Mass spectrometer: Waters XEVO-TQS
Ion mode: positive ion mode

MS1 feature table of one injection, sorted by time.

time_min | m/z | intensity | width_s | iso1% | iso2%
0.10 | 127.766 | 3.6e6 | 6 | - | -
0.10 | 133.847 | 3.1e6 | 10 | - | -
0.12 | 117.461 | 3.7e6 | 34 | - | -
0.13 | 58.449 | 2.5e6 | 5 | - | -
0.15 | 101.716 | 3.0e6 | 7 | - | -
0.17 | 140.695 | 3.3e6 | 4 | - | -
0.17 | 199.388 | 2.7e6 | 9 | - | -
0.18 | 150.104 | 3.6e6 | 10 | - | -
0.18 | 124.054 | 3.4e6 | 52 | - | -
0.18 | 218.910 | 3.2e6 | 12 | - | -
0.20 | 97.620 | 3.3e6 | 5 | - | -
0.20 | 140.823 | 2.9e6 | 8 | - | -
0.22 | 142.487 | 3.6e6 | 5 | - | -
0.22 | 143.896 | 3.0e6 | 19 | - | -
0.22 | 142.615 | 3.0e6 | 5 | - | -
0.22 | 162.265 | 3.0e6 | 10 | - | -
0.22 | 279.010 | 2.8e6 | 13 | - | -
0.22 | 115.541 | 2.8e6 | 6 | - | -
0.22 | 134.039 | 2.6e6 | 9 | - | -
0.23 | 143.191 | 3.5e6 | 10 | - | -
0.23 | 143.576 | 3.1e6 | 6 | - | -
0.25 | 283.235 | 3.2e6 | 24 | - | -
0.27 | 60.497 | 3.3e6 | 8 | - | -
0.27 | 141.399 | 2.3e6 | 9 | - | -
0.28 | 178.010 | 3.2e6 | 9 | - | -
0.28 | 144.536 | 2.6e6 | 6 | - | -
0.30 | 60.561 | 3.1e6 | 23 | - | -
0.30 | 100.180 | 2.7e6 | 10 | - | -
0.32 | 96.468 | 3.4e6 | 24 | - | -
0.32 | 130.070 | 2.6e6 | 12 | - | -
0.33 | 283.171 | 3.4e6 | 5 | - | -
0.33 | 116.117 | 3.1e6 | 15 | - | -
0.35 | 121.302 | 3.6e6 | 20 | - | -
0.35 | 179.098 | 3.2e6 | 11 | - | -
0.35 | 123.478 | 2.8e6 | 7 | - | -
0.35 | 191.323 | 2.3e6 | 10 | - | -
0.37 | 218.846 | 3.1e6 | 17 | - | -
0.38 | 282.595 | 3.6e6 | 5 | - | -
0.38 | 116.181 | 3.2e6 | 15 | - | -
0.38 | 162.265 | 2.7e6 | 10 | - | -
0.38 | 115.669 | 2.6e6 | 6 | - | -
0.40 | 124.182 | 3.8e6 | 11 | - | -
0.40 | 101.908 | 3.1e6 | 13 | - | -
0.40 | 148.376 | 2.6e6 | 5 | - | -
0.42 | 141.399 | 3.8e6 | 8 | - | -
0.42 | 198.812 | 3.6e6 | 18 | - | -
0.42 | 129.878 | 3.2e6 | 16 | - | -
0.42 | 140.695 | 3.0e6 | 6 | - | -
0.43 | 143.832 | 3.3e6 | 9 | - | -
0.43 | 117.589 | 3.2e6 | 8 | - | -
0.43 | 115.861 | 3.1e6 | 10 | - | -
0.45 | 144.600 | 3.7e6 | 15 | - | -
0.45 | 144.792 | 3.5e6 | 46 | - | -
0.45 | 140.887 | 3.5e6 | 22 | - | -
0.45 | 130.006 | 3.4e6 | 11 | - | -
0.45 | 127.574 | 2.8e6 | 6 | - | -
0.45 | 87.379 | 2.7e6 | 18 | - | -
0.47 | 161.433 | 3.4e6 | 22 | - | -
0.47 | 282.659 | 3.1e6 | 13 | - | -
0.47 | 198.620 | 2.5e6 | 10 | - | -
0.48 | 98.196 | 3.2e6 | 26 | - | -
0.50 | 159.257 | 3.5e6 | 27 | - | -
0.50 | 227.230 | 3.0e6 | 17 | - | -
0.50 | 219.102 | 2.8e6 | 12 | - | -
0.52 | 143.639 | 3.6e6 | 34 | - | -
0.52 | 199.388 | 3.3e6 | 16 | - | -
0.52 | 218.910 | 3.2e6 | 8 | - | -
0.52 | 98.324 | 2.9e6 | 10 | - | -
0.53 | 190.811 | 2.8e6 | 7 | - | -
0.55 | 103.892 | 3.7e6 | 9 | - | -
0.55 | 116.053 | 3.7e6 | 14 | - | -
0.55 | 123.606 | 3.5e6 | 42 | - | -
0.55 | 144.856 | 3.0e6 | 8 | - | -
0.55 | 177.370 | 3.0e6 | 5 | - | -
0.55 | 199.004 | 2.7e6 | 8 | - | -
0.57 | 282.595 | 3.7e6 | 7 | - | -
0.57 | 227.102 | 3.4e6 | 14 | - | -
0.57 | 74.322 | 3.3e6 | 7 | - | -
0.57 | 226.846 | 3.2e6 | 19 | - | -
0.57 | 163.481 | 3.1e6 | 20 | - | -
0.57 | 149.272 | 2.9e6 | 13 | - | -
0.57 | 110.485 | 2.6e6 | 20 | - | -
0.58 | 148.376 | 3.4e6 | 6 | - | -
0.58 | 99.860 | 2.8e6 | 8 | - | -
0.60 | 142.487 | 3.1e6 | 22 | - | -
0.60 | 140.631 | 2.9e6 | 6 | - | -
0.60 | 218.782 | 2.7e6 | 7 | - | -
0.62 | 124.182 | 3.1e6 | 11 | - | -
0.62 | 87.827 | 3.1e6 | 9 | - | -
0.64 | 149.912 | 3.2e6 | 15 | - | -
0.64 | 59.345 | 3.0e6 | 12 | - | -
0.65 | 97.812 | 3.7e6 | 19 | - | -
0.65 | 144.536 | 3.7e6 | 26 | - | -
0.67 | 226.910 | 3.5e6 | 7 | - | -
0.67 | 115.733 | 3.1e6 | 38 | - | -
0.67 | 199.196 | 2.8e6 | 7 | - | -
0.67 | 134.039 | 2.8e6 | 10 | - | -
0.69 | 133.847 | 3.5e6 | 11 | - | -
0.69 | 300.388 | 3.4e6 | 8 | - | -
0.69 | 130.070 | 2.9e6 | 14 | - | -
0.70 | 123.990 | 3.2e6 | 12 | - | -
0.72 | 141.079 | 3.4e6 | 10 | - | -
0.72 | 145.048 | 3.3e6 | 24 | - | -
0.72 | 117.525 | 2.5e6 | 10 | - | -
0.72 | 150.168 | 2.5e6 | 7 | - | -
0.72 | 218.590 | 2.4e6 | 11 | - | -
0.74 | 161.369 | 3.5e6 | 44 | - | -
0.74 | 278.818 | 3.2e6 | 11 | - | -
0.74 | 198.684 | 3.1e6 | 19 | - | -
0.74 | 87.763 | 3.0e6 | 15 | - | -
0.74 | 103.764 | 2.9e6 | 11 | - | -
0.75 | 156.633 | 2.9e6 | 8 | - | -
0.77 | 143.960 | 3.1e6 | 14 | - | -
0.77 | 200.284 | 2.9e6 | 11 | - | -
0.77 | 181.275 | 2.6e6 | 7 | - | -
0.79 | 140.375 | 3.5e6 | 33 | - | -
0.79 | 218.654 | 3.5e6 | 10 | - | -
0.79 | 283.171 | 2.9e6 | 8 | - | -
0.79 | 219.038 | 2.9e6 | 12 | - | -
0.79 | 87.891 | 2.6e6 | 8 | - | -
0.79 | 159.641 | 2.6e6 | 9 | - | -
0.80 | 127.574 | 3.7e6 | 7 | - | -
0.80 | 226.782 | 3.6e6 | 10 | - | -
0.80 | 143.703 | 3.3e6 | 14 | - | -
0.80 | 283.235 | 3.0e6 | 8 | - | -
0.82 | 227.038 | 3.6e6 | 30 | - | -
0.82 | 218.717 | 3.0e6 | 12 | - | -
0.82 | 118.870 | 3.0e6 | 10 | - | -
0.84 | 199.132 | 3.5e6 | 8 | - | -
0.84 | 282.659 | 3.3e6 | 8 | - | -
0.84 | 115.797 | 3.3e6 | 19 | - | -
0.84 | 218.974 | 2.7e6 | 6 | - | -
0.85 | 163.353 | 3.5e6 | 24 | - | -
0.85 | 117.461 | 3.3e6 | 10 | - | -
0.85 | 129.878 | 3.2e6 | 10 | - | -
0.85 | 191.003 | 3.0e6 | 6 | - | -
0.85 | 97.620 | 2.9e6 | 11 | - | -
0.85 | 123.542 | 2.3e6 | 4 | - | -
0.87 | 100.052 | 3.7e6 | 14 | - | -
0.87 | 227.166 | 3.2e6 | 25 | - | -
0.87 | 98.196 | 3.0e6 | 10 | - | -
0.87 | 140.951 | 2.9e6 | 8 | - | -
0.87 | 184.347 | 2.6e6 | 5 | - | -
0.89 | 199.068 | 3.6e6 | 19 | - | -
0.89 | 177.306 | 3.6e6 | 22 | - | -
0.89 | 176.410 | 3.5e6 | 10 | - | -
0.89 | 198.812 | 2.9e6 | 11 | - | -
0.89 | 194.140 | 2.7e6 | 8 | - | -
0.89 | 198.876 | 2.4e6 | 8 | - | -
0.90 | 190.811 | 3.4e6 | 8 | - | -
0.90 | 134.103 | 3.2e6 | 7 | - | -
0.90 | 198.940 | 3.1e6 | 23 | - | -
0.90 | 123.670 | 2.8e6 | 8 | - | -
0.92 | 99.924 | 3.1e6 | 5 | - | -
0.92 | 103.956 | 2.8e6 | 12 | - | -
0.92 | 104.084 | 2.8e6 | 9 | - | -
0.94 | 130.134 | 3.1e6 | 10 | - | -
0.94 | 116.053 | 2.7e6 | 8 | - | -
0.94 | 149.592 | 2.7e6 | 16 | - | -
0.95 | 218.654 | 3.7e6 | 6 | - | -
0.95 | 218.910 | 2.2e6 | 6 | - | -
0.97 | 149.848 | 3.7e6 | 6 | - | -
0.97 | 163.417 | 3.3e6 | 15 | - | -
0.97 | 144.920 | 3.2e6 | 22 | - | -
0.97 | 123.478 | 3.2e6 | 33 | - | -
0.99 | 141.015 | 3.5e6 | 9 | - | -
0.99 | 148.376 | 3.3e6 | 8 | - | -
0.99 | 87.763 | 3.0e6 | 8 | - | -
0.99 | 143.768 | 3.0e6 | 13 | - | -
0.99 | 150.040 | 2.9e6 | 5 | - | -
1.00 | 282.595 | 3.6e6 | 21 | - | -
1.00 | 173.018 | 3.0e6 | 8 | - | -
1.00 | 129.686 | 2.8e6 | 11 | - | -
1.02 | 144.152 | 2.6e6 | 7 | - | -
1.04 | 156.825 | 3.4e6 | 6 | - | -
1.05 | 111.317 | 3.8e6 | 35 | - | -
1.05 | 200.220 | 3.6e6 | 34 | - | -
1.05 | 140.887 | 3.0e6 | 11 | - | -
1.07 | 226.910 | 3.7e6 | 24 | - | -
1.07 | 199.388 | 3.5e6 | 17 | - | -
1.07 | 110.485 | 3.4e6 | 14 | - | -
1.07 | 141.399 | 3.3e6 | 38 | - | -
1.07 | 219.166 | 2.5e6 | 9 | - | -
1.09 | 127.574 | 3.6e6 | 11 | - | -
1.09 | 59.345 | 3.4e6 | 8 | - | -
1.09 | 118.998 | 3.2e6 | 10 | - | -
1.09 | 134.039 | 2.7e6 | 8 | - | -
1.09 | 191.003 | 2.6e6 | 10 | - | -
1.10 | 199.004 | 3.6e6 | 33 | - | -
1.10 | 118.229 | 3.5e6 | 15 | - | -
1.10 | 149.528 | 3.5e6 | 11 | - | -
1.10 | 219.038 | 3.3e6 | 22 | - | -
1.12 | 85.139 | 3.1e6 | 10 | - | -
1.12 | 144.536 | 2.9e6 | 12 | - | -
1.14 | 61.073 | 3.4e6 | 13 | - | -
1.14 | 134.679 | 3.3e6 | 6 | - | -
1.14 | 124.182 | 3.2e6 | 20 | - | -
1.14 | 143.960 | 3.0e6 | 12 | - | -
1.17 | 198.684 | 3.2e6 | 13 | - | -
1.17 | 140.823 | 3.2e6 | 7 | - | -
1.17 | 227.038 | 3.1e6 | 12 | - | -
1.19 | 118.165 | 3.6e6 | 13 | - | -
1.19 | 124.054 | 3.6e6 | 16 | - | -
1.19 | 117.717 | 3.5e6 | 15 | - | -
1.19 | 218.910 | 3.1e6 | 13 | - | -
1.19 | 140.503 | 2.8e6 | 7 | - | -
1.20 | 115.669 | 3.1e6 | 21 | - | -
1.20 | 116.053 | 2.7e6 | 8 | - | -
1.24 | 142.871 | 3.7e6 | 18 | - | -
1.24 | 143.191 | 3.7e6 | 7 | - | -
1.24 | 103.764 | 3.0e6 | 12 | - | -
1.27 | 97.684 | 3.7e6 | 19 | - | -
1.27 | 97.812 | 3.7e6 | 8 | - | -
1.27 | 123.862 | 3.5e6 | 12 | - | -
1.27 | 161.561 | 3.3e6 | 50 | - | -
1.27 | 124.118 | 3.2e6 | 18 | - | -
1.29 | 133.847 | 3.8e6 | 9 | - | -
1.30 | 144.856 | 3.6e6 | 18 | - | -
1.30 | 144.600 | 3.4e6 | 22 | - | -
1.34 | 101.908 | 3.3e6 | 9 | - | -
1.35 | 193.884 | 3.3e6 | 18 | - | -
1.35 | 530.550 | 3.1e6 | 5 | - | -
1.35 | 145.240 | 2.9e6 | 13 | - | -
1.37 | 117.461 | 3.1e6 | 11 | - | -
1.39 | 135.959 | 3.7e6 | 9 | - | -
1.39 | 142.231 | 3.5e6 | 15 | - | -
1.39 | 226.782 | 3.4e6 | 10 | - | -
1.42 | 161.497 | 3.5e6 | 7 | - | -
1.44 | 227.166 | 3.7e6 | 7 | - | -
1.47 | 59.345 | 3.4e6 | 6 | - | -
1.49 | 144.984 | 3.8e6 | 9 | - | -
1.49 | 124.118 | 3.5e6 | 9 | - | -
1.49 | 160.409 | 3.3e6 | 15 | - | -
1.49 | 140.887 | 2.9e6 | 12 | - | -
1.50 | 123.990 | 3.4e6 | 16 | - | -
1.50 | 427.438 | 3.1e6 | 10 | - | -
1.55 | 60.625 | 3.6e6 | 23 | - | -
1.55 | 115.925 | 2.8e6 | 14 | - | -
1.57 | 428.014 | 3.7e6 | 12 | - | -
1.57 | 115.989 | 3.5e6 | 7 | - | -
1.57 | 122.390 | 3.3e6 | 10 | - | -
1.57 | 149.656 | 3.1e6 | 18 | - | -
1.59 | 161.561 | 3.6e6 | 42 | - | -
1.60 | 183.451 | 2.8e6 | 26 | - | -
1.60 | 173.146 | 2.7e6 | 5 | - | -
1.62 | 97.620 | 3.7e6 | 14 | - | -
1.62 | 427.694 | 2.8e6 | 8 | - | -
1.62 | 427.374 | 2.6e6 | 7 | - | -
1.64 | 283.043 | 3.8e6 | 30 | - | -
1.64 | 427.566 | 3.2e6 | 8 | - | -
1.64 | 218.717 | 3.1e6 | 12 | - | -
1.65 | 115.861 | 3.7e6 | 33 | - | -
1.65 | 144.728 | 3.5e6 | 11 | - | -
1.65 | 193.820 | 2.6e6 | 10 | - | -
1.67 | 142.487 | 3.6e6 | 5 | - | -
1.67 | 199.452 | 3.3e6 | 4 | - | -
1.67 | 145.176 | 2.7e6 | 10 | - | -
1.70 | 127.638 | 3.7e6 | 7 | - | -
1.70 | 173.018 | 3.6e6 | 14 | - | -
1.70 | 127.574 | 3.5e6 | 6 | - | -
1.70 | 60.561 | 3.4e6 | 24 | - | -
1.72 | 128.086 | 3.7e6 | 22 | - | -
1.72 | 157.337 | 3.7e6 | 17 | - | -
1.72 | 150.168 | 3.7e6 | 17 | - | -
1.72 | 97.556 | 2.8e6 | 26 | - | -
1.74 | 226.782 | 3.6e6 | 21 | - | -
1.74 | 227.038 | 3.3e6 | 9 | - | -
1.74 | 218.846 | 3.2e6 | 5 | - | -
1.74 | 104.084 | 3.1e6 | 7 | - | -
1.74 | 141.143 | 3.1e6 | 7 | - | -
1.75 | 129.750 | 3.2e6 | 13 | - | -
1.75 | 144.664 | 3.2e6 | 21 | - | -
1.75 | 282.467 | 3.1e6 | 7 | - | -
1.75 | 193.884 | 2.8e6 | 12 | - | -
1.75 | 282.531 | 2.7e6 | 5 | - | -
1.77 | 143.896 | 3.6e6 | 8 | - | -
1.77 | 150.040 | 3.4e6 | 16 | - | -
1.79 | 103.892 | 3.6e6 | 13 | - | -
1.79 | 145.112 | 3.5e6 | 11 | - | -
1.80 | 130.134 | 3.4e6 | 8 | - | -
1.80 | 142.679 | 3.3e6 | 16 | - | -
1.80 | 84.883 | 3.2e6 | 15 | - | -
1.80 | 198.684 | 2.9e6 | 10 | - | -
1.80 | 198.748 | 2.7e6 | 9 | - | -
1.82 | 133.719 | 3.6e6 | 9 | - | -
1.82 | 143.127 | 3.4e6 | 19 | - | -
1.82 | 145.240 | 2.9e6 | 6 | - | -
1.84 | 283.171 | 3.5e6 | 22 | - | -
1.84 | 144.792 | 3.3e6 | 10 | - | -
1.84 | 142.871 | 3.3e6 | 10 | - | -
1.85 | 149.528 | 3.7e6 | 18 | - | -
1.85 | 150.104 | 3.6e6 | 16 | - | -
1.87 | 127.574 | 3.2e6 | 8 | - | -
1.87 | 118.998 | 3.0e6 | 8 | - | -
1.87 | 124.182 | 2.7e6 | 6 | - | -
1.89 | 161.497 | 3.8e6 | 24 | - | -
1.89 | 183.387 | 3.6e6 | 20 | - | -
1.89 | 256.865 | 3.1e6 | 7 | - | -
1.89 | 124.118 | 2.9e6 | 7 | - | -
1.90 | 182.811 | 2.3e6 | 10 | - | -
1.92 | 226.718 | 3.8e6 | 9 | - | -
1.92 | 141.015 | 3.4e6 | 14 | - | -
1.92 | 301.284 | 3.2e6 | 11 | - | -
1.92 | 115.605 | 2.9e6 | 9 | - | -
1.94 | 193.243 | 3.6e6 | 5 | - | -
1.94 | 164.249 | 3.5e6 | 6 | - | -
1.94 | 226.974 | 3.3e6 | 7 | - | -
1.96 | 140.631 | 3.5e6 | 8 | - | -
1.96 | 218.910 | 3.4e6 | 8 | - | -
1.97 | 58.449 | 3.4e6 | 18 | - | -
1.99 | 282.467 | 3.6e6 | 21 | - | -
1.99 | 115.925 | 3.6e6 | 23 | - | -
1.99 | 96.276 | 3.5e6 | 28 | - | -
1.99 | 115.989 | 3.4e6 | 17 | - | -
1.99 | 117.525 | 3.1e6 | 4 | - | -
2.01 | 227.230 | 3.7e6 | 20 | - | -
2.01 | 119.318 | 3.4e6 | 15 | - | -
2.01 | 87.379 | 3.3e6 | 8 | - | -
2.01 | 111.317 | 3.2e6 | 19 | - | -
2.02 | 145.176 | 2.8e6 | 13 | - | -
2.02 | 134.039 | 2.8e6 | 10 | - | -
2.02 | 227.102 | 2.6e6 | 8 | - | -
2.04 | 256.801 | 3.2e6 | 7 | - | -
2.06 | 218.782 | 3.1e6 | 33 | - | -
2.06 | 198.812 | 3.1e6 | 16 | - | -
2.06 | 104.148 | 3.0e6 | 15 | - | -
2.06 | 227.038 | 2.9e6 | 10 | - | -
2.07 | 117.653 | 3.7e6 | 48 | - | -
2.07 | 159.257 | 3.7e6 | 38 | - | -
2.07 | 141.399 | 3.7e6 | 22 | - | -
2.07 | 115.669 | 3.3e6 | 12 | - | -
2.09 | 193.243 | 3.7e6 | 7 | - | -
2.09 | 140.695 | 3.4e6 | 10 | - | -
2.09 | 301.284 | 3.3e6 | 7 | - | -
2.09 | 198.748 | 2.7e6 | 6 | - | -
2.11 | 140.375 | 3.7e6 | 16 | - | -
2.11 | 129.750 | 3.0e6 | 9 | - | -
2.12 | 162.201 | 3.7e6 | 12 | - | -
2.12 | 97.620 | 3.5e6 | 19 | - | -
2.12 | 144.792 | 3.0e6 | 9 | - | -
2.12 | 226.782 | 2.8e6 | 6 | - | -
2.16 | 124.118 | 3.5e6 | 37 | - | -
2.16 | 226.974 | 3.1e6 | 9 | - | -
2.17 | 115.797 | 3.4e6 | 17 | - | -
2.17 | 149.976 | 3.0e6 | 11 | - | -
2.17 | 164.313 | 2.7e6 | 6 | - | -
2.17 | 160.409 | 2.7e6 | 11 | - | -
2.19 | 103.764 | 3.7e6 | 6 | - | -
2.19 | 199.388 | 3.4e6 | 22 | - | -
2.19 | 144.856 | 3.3e6 | 15 | - | -
2.21 | 143.703 | 3.6e6 | 10 | - | -
2.21 | 123.798 | 3.3e6 | 14 | - | -
2.21 | 140.759 | 3.0e6 | 10 | - | -
2.21 | 60.561 | 2.9e6 | 10 | - | -
2.22 | 226.718 | 3.2e6 | 7 | - | -
2.22 | 193.820 | 3.0e6 | 20 | - | -
2.24 | 133.655 | 3.5e6 | 7 | - | -
2.24 | 161.497 | 3.1e6 | 11 | - | -
2.26 | 150.168 | 3.4e6 | 29 | - | -
2.26 | 183.387 | 3.2e6 | 11 | - | -
2.26 | 130.006 | 3.1e6 | 28 | - | -
2.27 | 149.720 | 3.5e6 | 6 | - | -
2.27 | 199.132 | 2.9e6 | 12 | - | -
2.31 | 145.176 | 3.3e6 | 20 | - | -
2.31 | 141.079 | 2.6e6 | 11 | - | -
2.32 | 283.171 | 3.8e6 | 33 | - | -
2.32 | 115.733 | 3.4e6 | 8 | - | -
2.32 | 96.468 | 3.2e6 | 21 | - | -
2.32 | 119.126 | 2.7e6 | 13 | - | -
2.34 | 115.861 | 3.6e6 | 13 | - | -
2.36 | 149.272 | 3.8e6 | 38 | - | -
2.36 | 184.283 | 3.5e6 | 45 | - | -
2.36 | 115.925 | 3.0e6 | 8 | - | -
2.36 | 124.182 | 2.9e6 | 11 | - | -
2.36 | 193.884 | 2.8e6 | 8 | - | -
2.37 | 183.451 | 3.7e6 | 27 | - | -
2.37 | 145.112 | 3.7e6 | 36 | - | -
2.37 | 282.531 | 3.5e6 | 30 | - | -
2.37 | 87.827 | 2.9e6 | 7 | - | -
2.39 | 149.912 | 3.8e6 | 11 | - | -
2.39 | 117.717 | 3.6e6 | 34 | - | -
2.39 | 149.528 | 3.3e6 | 14 | - | -
2.39 | 140.567 | 3.1e6 | 12 | - | -
2.39 | 129.942 | 3.1e6 | 6 | - | -
2.41 | 161.497 | 3.7e6 | 16 | - | -
2.41 | 199.068 | 3.5e6 | 17 | - | -
2.41 | 129.750 | 3.1e6 | 10 | - | -
2.41 | 99.860 | 2.9e6 | 9 | - | -
2.42 | 143.127 | 3.6e6 | 33 | - | -
2.42 | 87.379 | 3.1e6 | 6 | - | -
2.42 | 226.974 | 3.0e6 | 8 | - | -
2.44 | 97.556 | 3.1e6 | 11 | - | -
2.44 | 115.733 | 3.0e6 | 13 | - | -
2.44 | 130.198 | 2.8e6 | 10 | - | -
2.46 | 58.449 | 3.5e6 | 15 | - | -
2.46 | 119.318 | 3.3e6 | 16 | - | -
2.46 | 118.293 | 2.3e6 | 6 | - | -
2.47 | 143.191 | 3.5e6 | 45 | - | -
2.47 | 226.782 | 2.9e6 | 17 | - | -
2.49 | 60.561 | 3.2e6 | 10 | - | -
